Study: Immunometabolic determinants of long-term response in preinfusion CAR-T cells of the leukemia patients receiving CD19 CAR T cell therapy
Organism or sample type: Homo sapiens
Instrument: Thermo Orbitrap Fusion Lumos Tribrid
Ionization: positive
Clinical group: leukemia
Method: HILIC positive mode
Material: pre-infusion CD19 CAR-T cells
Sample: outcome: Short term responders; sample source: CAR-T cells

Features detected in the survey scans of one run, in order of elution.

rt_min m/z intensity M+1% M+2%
8.75 193.064 1.2e5 - -
8.75 496.107 1.1e5 - -
8.75 264.001 9.3e4 - -
8.76 330.073 9.9e5 12 5
8.76 262.907 7.1e5 - -
8.76 352.055 2.3e5 - -
8.76 382.866 2.0e5 - -
8.76 301.957 1.2e5 - -
8.76 300.892 1.2e5 - -
8.76 149.058 1.1e5 - -
8.76 381.961 1.1e5 - -
8.76 290.001 8.4e4 - -
8.77 188.176 2.3e5 - -
8.77 346.910 1.6e5 - -
8.78 356.076 1.1e5 - -
8.79 216.146 1.3e5 - -
8.80 563.913 9.0e4 - -
8.81 124.052 4.4e5 - -
8.82 420.897 6.0e5 14 -
8.82 518.874 3.4e5 - -
8.82 396.861 3.1e5 - -
8.82 386.949 2.9e5 14 -
8.82 522.845 2.7e5 - -
8.82 476.827 2.4e5 - -
8.82 556.793 2.0e5 - -
8.82 448.835 1.7e5 - -
8.82 433.887 1.6e5 - -
8.82 654.770 1.5e5 - -
8.82 316.895 1.5e5 - -
8.82 598.840 1.3e5 - -
8.82 281.965 1.2e5 - -
8.82 98.071 1.2e5 - -
8.82 540.834 1.2e5 - -
8.82 253.008 1.0e5 - -
8.82 417.861 1.0e5 - -
8.83 498.809 1.5e5 - -
8.83 786.163 9.4e4 - -
8.83 297.991 9.1e4 - -
8.84 358.876 4.8e5 - -
8.84 460.824 3.3e5 - -
8.84 98.984 3.2e5 - -
8.84 578.775 2.0e5 - -
8.84 462.944 1.8e5 - -
8.84 353.921 1.5e5 - -
8.84 282.961 9.2e4 - -
8.85 364.967 4.4e5 15 -
8.85 430.862 4.4e5 - -
8.85 414.884 1.9e5 - -
8.85 602.877 1.3e5 - -
8.85 540.856 1.3e5 - -
8.85 352.853 1.1e5 - -
8.85 176.962 9.1e4 - -
8.85 373.911 8.5e4 - -
8.86 340.931 4.4e5 9 -
8.86 442.879 3.8e5 14 -
8.86 332.885 3.0e5 - -
8.86 222.980 1.5e5 - -
8.86 418.843 1.4e5 - -
8.86 484.926 9.9e4 - -
8.86 382.978 9.6e4 - -
8.87 350.858 2.4e5 - -
8.88 87.092 4.4e5 - -
8.88 96.044 3.5e5 - -
8.88 404.960 1.3e5 - -
8.88 376.861 1.1e5 - -
8.89 188.139 2.6e5 - -
8.91 422.905 1.7e5 - -
8.92 380.858 4.1e5 - -
8.92 346.009 1.7e5 - -
8.92 380.924 1.4e5 - -
8.92 362.913 1.4e5 - -
8.93 324.928 6.7e5 - -
8.93 293.908 3.5e5 - -
8.93 275.935 2.8e5 - -
8.93 391.884 1.7e5 - -
8.93 295.903 1.5e5 - -
8.93 240.925 1.4e5 - -
8.93 452.844 1.2e5 - -
8.93 246.109 8.7e4 - -
8.94 346.041 8.7e5 10 -
8.94 293.098 5.5e5 14 -
8.95 112.050 7.3e5 - -
8.95 246.181 9.5e4 - -
8.97 134.045 6.1e5 - -
8.97 124.052 5.5e5 - -
8.97 123.055 4.8e5 7 -
8.97 188.092 3.2e5 - -
8.97 180.088 2.2e5 - -
8.97 174.124 2.2e5 - -
8.97 368.023 1.2e5 - -
8.97 306.076 1.1e5 - -
8.97 231.098 1.0e5 - -
8.97 354.867 1.0e5 - -
8.97 205.035 9.7e4 - -
8.98 238.953 9.2e4 - -
9.00 152.057 9.1e5 6 -
9.00 546.045 1.4e5 - -
9.00 408.029 1.3e5 - -
9.00 568.027 1.1e5 - -
9.00 506.006 1.1e5 - -
9.00 396.055 9.4e4 - -
9.01 355.092 9.3e4 - -
9.02 243.027 2.2e5 - -
9.02 349.074 1.4e5 - -
9.03 344.119 2.8e5 - -
9.04 501.059 4.1e5 14 -
9.04 465.104 1.5e5 - -
9.04 523.041 1.0e5 - -
9.05 261.030 1.3e5 - -
9.05 563.081 1.1e5 - -
9.05 336.140 1.0e5 - -
9.05 722.176 9.7e4 - -
9.05 193.064 8.9e4 - -
9.05 744.158 8.8e4 - -
9.06 252.020 9.7e5 11 -
9.06 403.082 8.2e5 - -
9.06 152.047 5.2e5 - -
9.06 210.993 4.5e5 - -
9.06 513.015 3.5e5 18 40
9.06 73.028 3.2e5 - -
9.06 229.004 2.8e5 - -
9.06 664.116 1.5e5 - -
9.06 379.085 1.0e5 - -
9.06 541.098 9.1e4 - -
9.06 156.042 8.8e4 - -
9.06 761.193 3.1e5 35 -
9.06 492.156 3.1e5 - -
9.06 167.090 2.8e5 - -
9.06 295.103 2.6e5 - -
9.06 178.284 2.1e5 - -
9.06 143.034 2.0e5 - -
9.06 99.044 1.4e5 - -
9.06 113.023 1.2e5 - -
9.06 239.106 1.1e5 - -
9.06 417.172 1.1e5 - -
9.06 484.248 1.0e5 - -
9.06 425.063 9.6e4 - -
9.07 305.085 6.1e5 - -
9.07 228.020 5.7e5 - -
9.07 404.176 5.5e5 13 -
9.07 174.076 5.0e5 - -
9.07 300.129 4.5e5 - -
9.07 161.044 3.1e5 - -
9.07 87.044 2.9e5 - -
9.07 103.039 2.7e5 - -
9.07 122.081 2.5e5 - -
9.07 755.176 2.3e5 - -
9.07 374.130 2.0e5 - -
9.07 214.092 2.0e5 - -
9.07 265.092 1.9e5 - -
9.07 390.161 1.8e5 - -
9.07 328.124 1.6e5 - -
9.07 468.057 1.6e5 - -
9.07 95.274 1.3e5 - -
9.07 365.127 1.2e5 - -
9.07 95.276 1.2e5 - -
9.07 506.172 1.1e5 - -
9.07 163.060 1.1e5 - -
9.07 196.082 1.1e5 - -
9.07 276.119 9.3e4 - -
9.07 247.094 9.2e4 - -
9.07 81.033 9.2e4 - -
9.08 582.061 4.0e5 20 -
9.08 773.149 2.7e5 29 46
9.08 734.256 1.8e5 - -
9.08 415.038 1.7e5 - -
9.08 333.079 1.3e5 - -
9.08 186.993 1.2e5 - -
9.08 234.097 8.5e4 - -
9.09 261.037 1.5e5 - -
9.10 122.096 8.4e5 - -
9.10 479.065 2.1e5 22 -
9.10 219.005 1.2e5 - -
9.10 593.019 1.1e5 - -
9.10 278.063 9.3e4 - -
9.12 126.136 4.8e5 - -
9.12 489.115 4.5e5 19 -
9.12 158.092 1.0e5 - -
9.13 123.055 5.1e5 - -
9.13 96.044 4.1e5 - -
9.13 495.042 2.1e5 - -
9.13 127.098 1.6e5 - -
9.13 404.086 1.1e5 - -
9.13 603.262 1.1e5 - -
9.14 335.074 6.7e5 9 -
9.14 130.097 5.4e5 - -
9.14 197.101 1.4e5 - -
9.14 357.056 1.3e5 - -
9.14 380.060 1.0e5 - -
9.14 176.116 9.4e4 - -
9.15 204.087 5.3e5 8 -
9.15 138.055 4.8e5 - -
9.15 426.992 3.1e5 - -
9.15 625.115 9.0e4 - -
9.16 630.071 5.0e5 22 -
9.16 186.076 3.5e5 - -
9.16 405.010 2.6e5 - -
9.16 144.066 2.1e5 - -
9.16 652.053 1.5e5 - -
9.17 147.113 7.9e5 - -
